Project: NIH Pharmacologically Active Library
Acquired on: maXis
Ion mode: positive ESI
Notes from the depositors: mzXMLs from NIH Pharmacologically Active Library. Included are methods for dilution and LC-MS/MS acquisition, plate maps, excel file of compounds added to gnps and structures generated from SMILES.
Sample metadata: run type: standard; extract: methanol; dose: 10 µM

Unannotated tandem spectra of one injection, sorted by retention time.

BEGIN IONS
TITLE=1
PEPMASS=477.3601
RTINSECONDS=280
142.0391 12
181.1257 9
191.1176 8
241.8959 7
250.1764 100
251.1221 29
251.1834 38
252.1279 14
266.1545 11
281.1435 9
285.1727 8
340.2343 10
359.2612 7
475.2729 8
END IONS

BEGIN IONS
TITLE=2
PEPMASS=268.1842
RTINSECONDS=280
114.0981 48
129.9694 59
130.0647 61
134.9447 45
149.9800 59
150.1605 52
151.9144 80
156.9776 48
172.1115 51
181.0859 54
182.0913 61
185.0956 46
197.0151 100
210.1251 56
END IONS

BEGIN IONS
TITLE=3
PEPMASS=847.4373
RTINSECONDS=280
110.0692 48
121.1060 67
151.0755 76
153.1361 50
208.0643 54
423.2006 56
428.1631 49
557.3300 52
598.8286 52
755.4098 65
757.3981 54
807.9991 69
815.4285 100
816.3983 56
END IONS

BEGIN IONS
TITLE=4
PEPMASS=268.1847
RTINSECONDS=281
119.0514 37
144.0793 38
147.0836 46
157.9767 39
158.1002 54
159.0995 41
182.0821 83
183.0793 51
183.0999 45
196.0942 40
197.1131 100
198.0921 39
198.1156 43
211.1299 44
END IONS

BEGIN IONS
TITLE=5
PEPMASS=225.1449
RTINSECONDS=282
105.0709 32
121.1048 49
123.0786 31
158.1092 38
165.1251 32
168.0786 43
170.0979 34
171.1041 95
177.0862 51
178.0926 50
180.0663 32
195.0965 100
210.1245 42
225.1485 62
END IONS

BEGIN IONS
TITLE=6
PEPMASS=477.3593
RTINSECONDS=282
59.9555 12
92.1270 10
93.9586 10
137.0941 11
137.1477 15
172.0826 13
180.1891 10
250.1769 100
251.1810 18
252.1766 21
290.3281 12
295.9715 13
370.0780 10
405.7823 12
END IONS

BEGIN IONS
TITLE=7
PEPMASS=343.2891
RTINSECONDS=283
95.0868 50
109.1065 39
114.0874 43
123.1118 45
151.9461 36
185.0982 35
186.1286 40
219.1701 35
233.9775 36
240.2316 100
241.2335 60
282.1387 43
284.1952 40
317.1322 46
END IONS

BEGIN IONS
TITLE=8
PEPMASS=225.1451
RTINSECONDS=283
109.0621 20
121.0651 15
121.1003 20
135.0486 14
139.0399 15
149.0924 23
158.0691 23
168.0759 22
171.1030 49
177.0887 31
195.1013 46
196.0689 16
210.1237 36
225.1471 100
END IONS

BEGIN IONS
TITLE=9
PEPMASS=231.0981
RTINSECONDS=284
115.0536 30
128.0606 29
141.0684 42
151.0518 15
152.0627 31
153.0691 53
154.0775 61
155.0537 9
155.0838 32
158.0701 13
169.0640 21
170.0712 100
171.0780 15
185.0948 76
END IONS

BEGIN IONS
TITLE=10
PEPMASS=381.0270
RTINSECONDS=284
65.0546 15
104.0031 14
104.0478 13
125.0136 100
126.0213 13
127.0104 68
183.0404 13
185.0954 24
207.1291 13
213.0780 13
224.1693 13
242.0470 13
244.1293 13
365.1093 15
END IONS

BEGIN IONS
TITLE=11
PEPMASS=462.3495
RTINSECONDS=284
102.0887 25
137.0754 25
184.1353 34
185.1658 28
203.1637 26
219.1742 100
222.9966 34
242.0748 33
266.1632 31
267.1740 31
322.2353 28
331.0376 26
362.2683 75
364.2768 33
END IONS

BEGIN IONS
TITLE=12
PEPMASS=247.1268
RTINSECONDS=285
76.8808 47
90.1186 58
110.9730 47
115.0511 66
127.0539 99
141.0727 43
142.0738 43
152.0603 100
154.0749 88
158.0741 67
166.0859 43
169.0658 44
170.0671 65
185.0945 67
END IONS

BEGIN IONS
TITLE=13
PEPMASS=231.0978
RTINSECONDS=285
115.0533 33
129.0672 17
141.0691 52
142.0757 20
152.0609 33
153.0689 52
154.0759 47
155.0840 21
158.0698 19
169.0645 33
170.0716 100
171.0748 18
184.0886 9
185.0948 80
END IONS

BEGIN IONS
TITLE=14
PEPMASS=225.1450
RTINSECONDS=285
93.0693 27
107.0866 17
119.0816 15
122.0714 20
128.0813 17
132.0582 17
139.0390 20
149.0564 15
149.0962 18
151.0809 16
168.0738 25
177.0887 26
195.1003 61
225.1472 100
END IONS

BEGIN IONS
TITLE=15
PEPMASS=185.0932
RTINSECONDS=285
115.0538 100
127.0547 22
128.0609 36
141.0689 81
142.0724 36
143.0495 35
152.0600 95
153.0695 76
155.0479 35
155.0800 27
158.0733 57
169.0614 78
170.0713 28
171.0814 31
END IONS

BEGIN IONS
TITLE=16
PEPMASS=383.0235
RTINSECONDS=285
53.0711 9
106.0633 8
113.9576 8
115.9774 7
125.0132 100
126.0273 12
127.0114 62
154.0781 8
215.0465 7
257.0750 7
287.0526 14
291.0880 10
300.0842 8
319.0595 8
END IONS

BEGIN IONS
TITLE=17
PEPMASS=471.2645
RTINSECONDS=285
104.0579 37
177.0553 26
185.0948 26
247.1347 100
248.1314 28
250.1754 88
250.2031 40
254.0935 31
268.1150 45
316.0553 32
333.0468 32
370.2883 30
429.2173 25
456.2607 28
END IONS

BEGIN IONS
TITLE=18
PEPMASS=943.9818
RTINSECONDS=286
141.0632 47
179.9433 36
184.8408 38
185.0983 68
230.0995 38
275.0587 100
438.7415 47
456.9837 38
489.1577 37
501.1668 39
516.1079 37
520.2219 41
558.9371 38
701.6470 42
END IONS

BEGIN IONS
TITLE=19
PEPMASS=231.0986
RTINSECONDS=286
115.0536 37
128.0611 20
129.0681 16
141.0690 60
142.0763 39
152.0603 39
153.0694 71
154.0770 51
155.0844 17
158.0712 20
169.0629 41
170.0717 100
171.0744 14
185.0949 52
END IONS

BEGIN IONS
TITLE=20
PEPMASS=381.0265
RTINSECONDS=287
99.0082 22
124.9872 21
125.0137 100
127.0107 40
133.0024 18
169.0646 19
186.0960 20
209.1076 20
250.1778 20
261.0638 21
265.1705 19
275.0954 20
288.0535 20
301.0673 46
END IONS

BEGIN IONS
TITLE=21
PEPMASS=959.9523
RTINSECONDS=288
182.0699 42
275.0714 100
366.9759 49
421.9791 46
431.0098 38
436.9017 41
463.0681 38
470.1019 42
543.9585 38
563.8478 37
674.9606 37
851.2443 38
917.6542 40
927.6057 39
END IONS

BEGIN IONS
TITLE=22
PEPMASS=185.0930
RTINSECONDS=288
75.9709 39
102.9464 31
111.9883 33
116.0604 27
127.8947 28
129.0701 44
135.8341 34
137.0267 29
141.0607 34
141.9514 28
151.0497 32
154.0834 100
169.0597 28
185.0903 34
END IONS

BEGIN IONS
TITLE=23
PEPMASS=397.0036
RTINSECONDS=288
124.9874 10
125.0144 100
126.0142 27
127.0118 12
128.0163 12
137.0151 10
166.0837 11
182.9978 14
227.0397 10
236.1598 12
250.9596 10
251.1299 11
252.7664 11
259.0032 12
END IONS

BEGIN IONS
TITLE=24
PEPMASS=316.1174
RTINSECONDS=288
106.0656 46
119.0753 33
135.9246 33
169.0985 46
173.1472 37
195.0727 35
196.0776 41
197.0739 37
198.0867 33
201.9714 41
218.1892 100
246.2084 38
269.9274 41
296.9520 34
END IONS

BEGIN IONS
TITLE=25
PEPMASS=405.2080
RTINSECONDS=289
70.9693 5
108.0115 4
144.1486 5
144.1844 5
146.9315 4
149.9068 4
162.9435 5
183.0588 37
184.0633 11
188.0571 5
202.0536 7
203.0658 100
204.0710 17
223.1663 4
END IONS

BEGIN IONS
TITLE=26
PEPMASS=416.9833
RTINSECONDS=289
115.9595 20
124.0059 19
147.0715 15
158.0893 15
158.9764 64
160.9713 100
161.9769 48
170.9618 19
215.0001 16
220.9388 16
226.0239 21
237.0780 18
268.8752 19
278.2075 16
END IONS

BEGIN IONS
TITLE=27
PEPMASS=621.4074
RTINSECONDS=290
102.0677 33
203.0617 21
314.2042 22
315.1752 21
331.2153 18
358.8386 18
362.8463 18
399.8740 19
401.9783 20
405.1772 21
421.0184 20
490.8281 18
493.0929 21
621.4135 100
END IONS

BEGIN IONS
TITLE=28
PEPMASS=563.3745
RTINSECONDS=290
189.0073 38
256.9637 48
261.1443 40
269.0515 50
281.0366 57
288.9258 48
388.9721 55
411.2576 48
468.7818 44
479.7612 41
479.8964 39
497.9045 48
561.3478 48
563.3806 100
END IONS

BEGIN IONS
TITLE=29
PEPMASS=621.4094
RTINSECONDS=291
66.9514 6
117.0875 7
203.0646 6
278.9316 8
284.1482 7
309.1686 7
313.8337 6
332.8908 8
410.8619 7
443.0089 8
445.4840 7
508.2884 7
564.9392 7
621.4109 100
END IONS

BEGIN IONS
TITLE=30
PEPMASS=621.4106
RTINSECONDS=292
89.0918 2
203.0644 3
214.1195 2
234.9527 2
240.9582 2
246.0863 3
288.8817 2
371.2390 3
392.8797 3
416.8099 2
430.5217 3
471.3362 3
599.0861 3
621.4161 100
END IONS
